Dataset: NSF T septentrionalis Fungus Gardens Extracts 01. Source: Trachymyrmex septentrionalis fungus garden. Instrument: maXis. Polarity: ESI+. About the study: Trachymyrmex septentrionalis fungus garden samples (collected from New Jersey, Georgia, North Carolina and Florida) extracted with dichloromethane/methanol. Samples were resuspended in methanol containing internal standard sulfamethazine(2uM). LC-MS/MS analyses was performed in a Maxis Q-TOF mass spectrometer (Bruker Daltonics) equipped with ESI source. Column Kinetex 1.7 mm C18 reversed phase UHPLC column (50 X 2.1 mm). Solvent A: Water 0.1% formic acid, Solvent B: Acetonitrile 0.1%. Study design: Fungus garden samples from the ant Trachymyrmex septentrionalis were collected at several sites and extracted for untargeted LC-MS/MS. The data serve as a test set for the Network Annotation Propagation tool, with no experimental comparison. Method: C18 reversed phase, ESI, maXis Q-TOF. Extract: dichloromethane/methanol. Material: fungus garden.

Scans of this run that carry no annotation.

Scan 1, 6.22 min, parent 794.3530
794.358(100)
734.343(28)
675.312(13)
293.212(10)
523.246(9)
575.353(9)
674.319(8)
539.038(8)
733.224(7)
563.813(7)
775.471(7)
386.205(7)
675.274(7)
380.982(7)
720.954(7)
422.984(7)
788.795(6)
624.965(6)
375.230(6)
399.137(6)
353.237(6)
350.099(6)
513.313(6)
717.880(6)
302.073(5)
601.041(5)
373.134(5)
595.330(5)
341.246(5)
363.255(5)
521.886(5)
433.763(5)
613.214(5)
301.177(5)
525.100(5)
676.257(5)

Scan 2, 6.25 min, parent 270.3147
270.318(100)
191.934(13)
216.910(12)
243.134(11)
209.040(10)
211.754(6)
217.999(5)

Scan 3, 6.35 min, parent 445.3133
445.313(100)
225.162(4)
324.370(3)
223.088(3)
393.265(3)
244.145(3)
203.139(3)
285.100(3)
360.954(3)
181.098(3)
338.208(3)
429.294(2)
248.951(2)
265.144(2)
340.918(2)
267.883(2)
306.962(2)
190.944(2)
316.987(2)
339.179(2)
269.046(2)
247.914(2)
421.138(2)
324.996(2)
410.870(2)
250.869(2)
387.147(2)
310.899(2)
313.216(2)
286.984(2)
352.017(2)
187.103(1)
390.912(1)
314.923(1)

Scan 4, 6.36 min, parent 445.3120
445.317(100)
325.154(5)
345.027(4)
388.193(4)
388.785(4)
341.230(4)
328.945(3)
189.130(3)
326.838(3)
327.236(3)
214.167(3)
273.129(3)
297.182(3)
388.917(3)
196.108(3)
350.824(3)
267.145(3)
246.988(3)
314.168(2)
358.835(2)
442.213(2)
329.267(2)
237.086(2)
389.159(2)

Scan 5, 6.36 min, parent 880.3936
880.395(100)
820.368(25)
512.941(13)
760.361(13)
401.227(12)
751.312(12)
596.469(11)
502.874(11)
821.373(11)
734.684(11)
699.401(11)
531.835(10)
248.180(10)
649.977(10)
366.244(9)
567.937(9)
827.487(9)
552.493(9)
700.324(9)
822.953(8)
462.759(8)
449.112(8)
822.543(8)
712.492(8)
371.165(8)
544.900(8)
551.496(7)
639.956(7)
438.255(7)
600.829(7)
732.700(7)
471.897(7)
859.609(7)
378.238(7)
849.846(7)
637.703(7)

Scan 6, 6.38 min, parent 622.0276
622.024(100)
261.114(16)
270.277(16)
338.104(16)
516.848(15)
460.822(14)
409.137(13)
546.198(13)
422.883(12)
203.180(12)
283.165(12)
481.012(11)
476.001(11)
433.165(11)
541.003(11)
176.028(10)
542.016(10)
351.977(9)
585.274(9)
414.956(9)
378.848(8)
491.193(8)
545.225(8)
547.090(6)
396.168(6)
609.899(6)
330.370(6)
594.251(6)
457.187(5)
415.209(5)
547.181(5)
587.369(4)
395.372(4)

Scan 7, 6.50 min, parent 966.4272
966.420(100)
906.405(22)
907.414(17)
847.397(13)
402.222(12)
247.128(11)
596.945(11)
360.302(10)
677.068(10)
930.028(10)
615.242(10)
794.043(10)
943.544(10)
905.049(10)
679.076(9)
585.297(9)
607.253(9)
499.245(9)
609.116(9)
552.641(9)
866.913(9)
950.880(9)
524.325(8)
930.554(8)
471.262(8)
427.245(8)
697.026(8)
788.376(8)
890.866(7)
607.303(7)
595.698(7)
907.997(7)
827.096(7)
527.326(6)
857.029(6)
476.864(6)

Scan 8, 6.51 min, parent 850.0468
807.990(100)
440.255(23)
809.005(21)
808.075(20)
184.075(18)
555.182(18)
596.562(18)
422.919(18)
689.095(16)
644.387(16)
357.203(16)
578.711(15)
589.512(14)
643.617(14)
340.162(14)
439.220(14)
223.168(13)
631.244(13)
640.381(13)
254.837(13)
771.107(13)
337.112(13)
495.761(12)
797.479(12)
595.108(12)
339.190(12)
581.853(12)
766.955(11)
537.396(11)
386.154(11)
532.840(11)
655.403(11)
433.066(10)
542.767(10)
692.555(10)
769.667(10)

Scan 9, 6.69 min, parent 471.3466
471.342(100)
433.216(17)
331.230(14)
336.202(14)
386.960(14)
235.102(13)
312.245(13)
407.322(13)
203.141(13)
358.924(13)
257.103(12)
189.159(11)
259.211(11)
234.932(11)
425.343(11)
348.863(10)
395.044(10)
244.095(10)
352.962(9)
314.216(7)
468.218(7)
365.321(6)
332.995(6)
239.036(5)
191.145(5)

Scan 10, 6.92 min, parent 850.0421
808.001(100)
808.997(16)
317.186(15)
808.925(13)
631.039(13)
298.055(12)
339.174(12)
376.224(11)
690.985(11)
584.052(11)
595.736(10)
625.258(10)
660.009(10)
205.102(10)
460.710(10)
465.277(10)
452.170(10)
653.229(10)
710.097(10)
247.072(10)
847.480(10)
694.010(9)
747.981(9)
707.009(9)
546.698(9)
591.093(9)
787.517(9)
551.472(9)
429.994(8)
614.629(8)
756.253(8)
670.209(8)
752.625(8)
473.181(7)
649.800(7)
544.294(7)

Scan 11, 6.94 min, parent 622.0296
622.032(100)
475.988(25)
540.043(24)
281.136(23)
314.875(22)
303.192(21)
410.476(17)
592.358(16)
331.962(15)
369.046(15)
587.172(15)
266.184(15)
494.085(14)
406.449(14)
221.096(14)
543.036(14)
554.269(14)
412.185(13)
477.987(13)
290.181(12)
479.184(11)
377.212(11)
583.020(11)
604.013(11)
579.253(10)
535.289(10)
474.213(9)
543.364(9)
508.288(9)
216.064(8)
396.983(7)
333.139(7)
423.052(7)
575.226(6)
545.969(5)

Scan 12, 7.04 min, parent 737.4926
380.239(100)
268.123(20)
382.246(20)
209.127(19)
598.355(19)
354.789(18)
662.234(17)
470.986(16)
381.242(16)
335.178(16)
308.803(16)
278.902(15)
268.941(15)
583.010(15)
367.050(14)
572.088(14)
644.803(14)
176.110(14)
453.843(14)
223.059(13)
383.253(13)
547.179(13)
734.387(13)
484.798(13)
380.304(13)
367.869(13)
463.194(13)
335.083(12)
489.910(12)
552.324(12)
197.137(12)
410.157(12)
563.553(12)
438.011(12)
553.961(11)
405.062(11)

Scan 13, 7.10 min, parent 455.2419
455.242(100)
173.145(14)
318.836(13)
221.128(12)
360.735(12)
250.803(11)
241.196(11)
278.756(11)
270.858(11)
246.199(10)
289.049(10)
322.831(9)
376.994(9)
347.947(9)
233.149(9)
181.102(8)
344.983(8)
341.109(8)
298.169(8)
353.200(7)
400.928(6)
245.124(6)
269.147(6)
200.127(5)

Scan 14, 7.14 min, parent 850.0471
807.992(100)
675.981(14)
208.069(14)
768.752(14)
745.024(13)
295.195(12)
340.222(12)
498.017(12)
722.403(12)
512.904(12)
431.785(11)
258.029(11)
481.348(11)
651.221(11)
721.257(11)
798.826(11)
666.428(11)
704.916(10)
451.673(10)
492.089(10)
368.722(10)
809.017(10)
259.204(10)
619.379(10)
683.736(10)
695.985(10)
703.040(10)
485.347(9)
833.446(9)
547.281(9)
691.438(9)
751.872(9)
786.066(8)
633.251(8)
557.209(8)
808.104(8)

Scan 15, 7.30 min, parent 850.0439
808.003(100)
809.005(34)
668.142(23)
252.124(21)
452.321(18)
706.150(18)
783.535(18)
280.896(17)
603.211(17)
575.498(16)
778.993(16)
757.416(16)
726.218(15)
455.333(14)
696.965(14)
756.181(14)
685.067(13)
471.110(13)
665.494(13)
489.247(12)
561.213(12)
644.287(12)
673.577(12)
744.087(12)
661.351(11)
778.354(11)
816.284(11)
846.433(11)
452.165(11)
713.293(10)
848.461(10)
465.817(10)
470.019(10)
769.977(10)
645.544(10)
762.378(10)

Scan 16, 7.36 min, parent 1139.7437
563.496(100)
564.494(31)
325.273(20)
576.508(18)
1046.575(16)
1048.218(16)
549.469(15)
1012.792(15)
716.651(15)
1020.804(15)
611.225(14)
573.215(14)
1056.544(14)
565.996(13)
391.191(13)
931.847(12)
597.186(12)
973.073(12)
719.311(12)
728.914(11)
749.908(11)
964.419(11)
1060.505(11)
339.287(11)
591.282(11)
789.755(11)
1070.310(10)
849.055(10)
1135.630(10)
561.474(10)
565.471(10)
978.645(10)
452.974(10)
1083.045(10)
1008.204(10)
1108.540(10)

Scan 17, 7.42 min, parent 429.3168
429.317(100)
410.260(13)
361.202(11)
315.226(9)
427.304(9)
263.115(9)
226.086(8)
394.255(8)
367.033(7)
410.361(6)
316.793(6)
207.025(6)

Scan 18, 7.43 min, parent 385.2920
385.294(100)
378.247(14)
213.165(14)
180.967(11)
249.209(10)
273.156(10)
286.081(8)
305.009(7)
202.839(6)
327.205(5)
367.298(5)
380.403(4)

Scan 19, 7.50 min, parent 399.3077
399.305(100)
251.162(18)
397.427(16)
205.044(15)
397.328(14)
292.882(13)
336.932(11)
379.310(11)
383.328(9)
396.431(5)

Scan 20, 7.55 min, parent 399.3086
399.308(100)
285.021(10)
298.267(9)
300.144(8)
226.110(8)
397.235(7)
396.420(7)
338.993(7)
304.146(6)
225.179(6)
355.211(6)
285.107(6)
301.164(5)

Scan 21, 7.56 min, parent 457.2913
457.293(100)
181.118(32)
272.923(14)
330.253(13)
209.141(12)
253.196(10)
173.095(10)
217.102(10)
218.076(10)
353.195(9)
381.210(9)
237.166(8)
311.191(8)
323.056(8)
340.269(7)
333.326(7)
455.147(6)
254.136(6)
349.178(6)
199.147(5)

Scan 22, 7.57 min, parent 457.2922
457.290(100)
213.131(13)
357.930(10)
188.097(10)
271.012(9)
190.847(7)
179.112(7)
309.240(6)
172.099(6)
398.231(6)
183.117(5)
201.837(4)

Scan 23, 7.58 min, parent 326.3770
326.376(100)
186.223(14)
268.142(10)
219.111(8)
265.129(7)
324.721(4)
322.871(4)

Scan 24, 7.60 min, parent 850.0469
807.997(100)
809.003(19)
391.211(17)
432.840(17)
467.358(17)
662.770(16)
500.221(15)
554.323(15)
403.282(15)
811.501(14)
427.234(14)
485.774(14)
544.337(14)
729.438(14)
483.867(13)
548.335(13)
576.012(13)
797.342(13)
193.086(13)
659.049(13)
612.285(13)
795.395(13)
384.859(12)
704.051(12)
567.143(12)
666.348(12)
834.923(12)
847.556(12)
535.204(12)
751.233(12)
344.954(11)
533.220(11)
471.777(11)
729.366(11)
327.293(11)
654.982(10)

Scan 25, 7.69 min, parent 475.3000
251.046(100)
307.107(28)
363.177(24)
308.109(16)
381.046(14)
197.131(13)
226.863(10)
458.330(10)
333.763(10)
313.927(10)
355.900(9)
324.301(9)
459.961(9)
303.185(8)
309.276(7)
457.269(7)
376.253(6)
363.440(6)
455.095(4)
371.785(4)
365.179(4)
435.293(4)

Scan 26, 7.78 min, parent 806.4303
806.431(100)
686.376(18)
286.194(15)
184.071(12)
686.412(10)
447.175(10)
559.133(10)
624.504(10)
322.128(10)
567.764(10)
365.280(10)
461.202(9)
415.229(9)
327.010(9)
660.903(9)
189.089(8)
372.227(8)
749.360(8)
344.235(8)
476.300(8)
532.405(8)
747.379(8)
185.137(7)
776.605(7)
413.145(7)
330.136(7)
249.971(7)
747.490(6)
443.094(6)
321.881(6)
267.198(6)
297.295(6)
687.372(6)
479.094(6)
695.338(6)
747.528(6)

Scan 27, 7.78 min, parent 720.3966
720.389(100)
263.086(26)
407.233(24)
250.145(23)
660.357(23)
254.822(22)
326.785(22)
473.259(20)
578.539(20)
320.257(19)
578.506(18)
718.467(18)
437.269(18)
283.286(17)
300.293(17)
601.728(16)
430.162(16)
629.691(16)
436.189(15)
187.143(15)
548.275(15)
661.374(15)
565.244(14)
406.220(14)
460.267(14)
665.421(14)
620.176(14)
311.175(14)
428.205(13)
603.552(13)
184.078(13)
391.141(13)
248.801(13)
577.509(13)
600.338(13)
631.101(13)

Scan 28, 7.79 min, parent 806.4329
806.428(100)
623.497(18)
746.415(13)
449.133(12)
209.114(11)
377.175(11)
188.135(11)
277.222(11)
635.286(11)
469.071(10)
691.074(10)
708.446(10)
450.250(10)
277.013(10)
803.556(10)
399.937(9)
520.969(9)
303.159(9)
439.864(9)
284.146(9)
372.217(9)
374.704(8)
608.851(8)
683.909(8)
289.157(8)
554.218(8)
492.365(8)
254.190(8)
626.365(8)
373.232(8)
517.016(8)
438.022(7)
748.430(7)
696.287(7)
715.352(7)
528.312(7)

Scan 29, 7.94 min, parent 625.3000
625.297(100)
552.274(41)
565.288(22)
623.021(17)
566.272(16)
554.276(15)
501.349(11)
479.243(11)
553.289(9)
198.101(9)
231.224(9)
605.034(9)
622.425(8)
579.008(8)
292.951(8)
558.026(8)
623.341(8)
469.254(7)
553.258(7)
386.709(7)
491.244(7)
223.924(6)
529.006(6)
608.706(6)
509.265(6)
565.351(6)
541.013(6)
381.232(5)
371.212(5)
622.039(5)
368.288(5)
511.279(5)
606.272(5)
334.910(5)
573.266(5)
581.276(5)

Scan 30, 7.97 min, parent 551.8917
331.212(100)
389.253(71)
492.420(71)
512.270(68)
298.267(64)
277.046(62)
198.137(61)
509.125(60)
520.496(55)
521.241(55)
387.234(54)
313.197(53)
321.060(52)
397.313(51)
229.087(51)
545.367(51)
371.081(50)
497.285(50)
450.191(48)
406.957(43)
505.314(43)
178.050(43)
550.276(43)
528.372(42)
413.207(41)
428.333(41)
184.070(40)
491.396(40)
332.207(38)
447.279(36)
455.106(36)
536.978(33)
404.817(32)
510.158(32)
373.225(30)
454.348(27)

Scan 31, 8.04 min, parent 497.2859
497.283(100)
323.150(17)
435.268(14)
185.080(11)
251.147(7)
495.291(6)
440.211(6)
382.262(6)
211.144(5)
179.105(5)
424.267(4)
390.987(4)
368.213(4)
388.210(4)
269.721(4)
383.068(3)
477.486(3)
268.714(2)

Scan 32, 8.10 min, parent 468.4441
368.351(100)
369.344(22)
311.294(18)
369.135(11)
246.998(10)
190.124(9)
466.390(8)
413.390(8)
450.991(8)
281.120(7)
390.152(7)
359.856(6)
325.190(6)
451.090(5)

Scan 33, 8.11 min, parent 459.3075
459.305(100)
421.343(21)
233.219(9)
242.202(9)
456.357(8)
205.155(8)
217.133(7)
170.998(7)
344.086(6)
299.242(6)
360.184(6)
457.324(6)
440.345(6)
178.094(6)
205.122(6)
438.341(6)
387.260(6)
377.314(5)
188.152(5)
443.346(5)
422.345(5)
243.174(5)
393.361(5)
215.175(5)
193.157(4)
329.100(4)
311.180(4)
218.165(4)
375.957(4)
437.533(3)
439.382(3)
439.490(2)

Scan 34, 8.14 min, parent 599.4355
337.203(100)
319.193(26)
355.220(14)
338.210(11)
275.207(8)
347.237(8)
191.107(7)
321.218(7)
424.254(7)
535.784(7)
319.391(6)
547.293(6)
317.957(6)
505.313(6)
596.417(6)
572.369(5)
256.260(5)
258.208(5)
597.472(5)
491.504(5)
349.122(5)
320.196(5)
394.230(4)
561.504(4)
339.213(4)
265.143(4)
266.152(4)
579.527(4)
259.268(4)
444.241(4)
556.393(4)
336.874(3)
415.088(3)
368.199(2)
519.074(2)

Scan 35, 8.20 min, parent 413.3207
413.322(100)
175.151(11)
181.082(9)
220.125(9)
341.134(8)
351.153(8)
311.177(8)
301.097(8)
337.320(7)
356.110(7)
214.177(6)
213.120(6)
297.124(3)
356.288(3)

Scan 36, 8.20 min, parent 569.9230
368.349(100)
369.348(49)
291.169(31)
389.250(22)
452.317(17)
491.258(16)
561.366(15)
495.340(14)
423.260(14)
467.333(14)
208.098(13)
348.202(13)
503.331(12)
505.352(12)
266.141(12)
193.148(11)
425.326(11)
230.094(11)
309.225(11)
506.084(11)
330.207(11)
251.186(10)
390.256(10)
504.313(10)
568.314(10)
521.034(10)
370.349(9)
317.245(9)
369.234(9)
447.286(9)
510.360(9)
534.381(9)
563.375(9)
405.212(9)
472.275(9)
445.277(9)

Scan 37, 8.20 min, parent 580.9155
195.119(100)
251.140(86)
371.240(84)
525.368(84)
220.140(82)
559.919(79)
466.361(74)
306.075(71)
452.329(67)
250.142(66)
367.264(66)
521.317(60)
504.378(60)
507.220(60)
389.264(58)
436.328(58)
315.171(57)
503.326(57)
313.075(55)
445.368(55)
222.117(53)
437.315(52)
331.219(50)
425.307(49)
386.808(48)
467.305(48)
215.177(47)
336.165(47)
465.329(44)
563.359(44)
447.291(43)
539.355(43)
192.847(42)
467.383(42)
337.019(41)
566.483(41)

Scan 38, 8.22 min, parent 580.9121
389.255(100)
505.328(59)
209.091(40)
370.230(39)
429.295(37)
203.149(34)
447.345(34)
234.111(32)
535.406(31)
437.535(31)
321.278(30)
448.300(29)
310.312(28)
279.161(28)
385.264(28)
507.329(28)
422.958(26)
563.219(26)
514.994(26)
523.302(26)
296.997(25)
333.206(25)
465.228(25)
502.993(25)
247.060(25)
358.199(25)
577.338(25)
579.313(25)
233.178(24)
522.266(23)
235.059(22)
447.291(22)
545.359(22)
213.116(22)
410.170(22)
544.102(22)

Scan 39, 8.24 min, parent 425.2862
425.282(100)
294.065(7)
284.169(5)
257.017(5)
369.256(5)
407.296(5)
267.215(5)
363.244(5)
422.060(4)
238.144(3)

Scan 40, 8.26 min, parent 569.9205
368.352(100)
369.350(34)
328.319(19)
447.298(14)
389.246(10)
563.371(10)
505.256(10)
251.090(7)
394.371(7)
505.328(7)
386.227(7)
554.450(7)
291.169(7)
223.094(7)
257.220(7)
394.394(7)
533.228(6)
545.385(6)
336.336(6)
347.243(6)
354.312(6)
488.386(6)
426.353(6)
553.330(6)
314.281(6)
378.256(5)
340.218(5)
566.429(5)
233.175(5)
424.452(5)
338.097(5)
370.365(5)
285.139(5)
337.263(5)
568.350(5)
282.016(4)
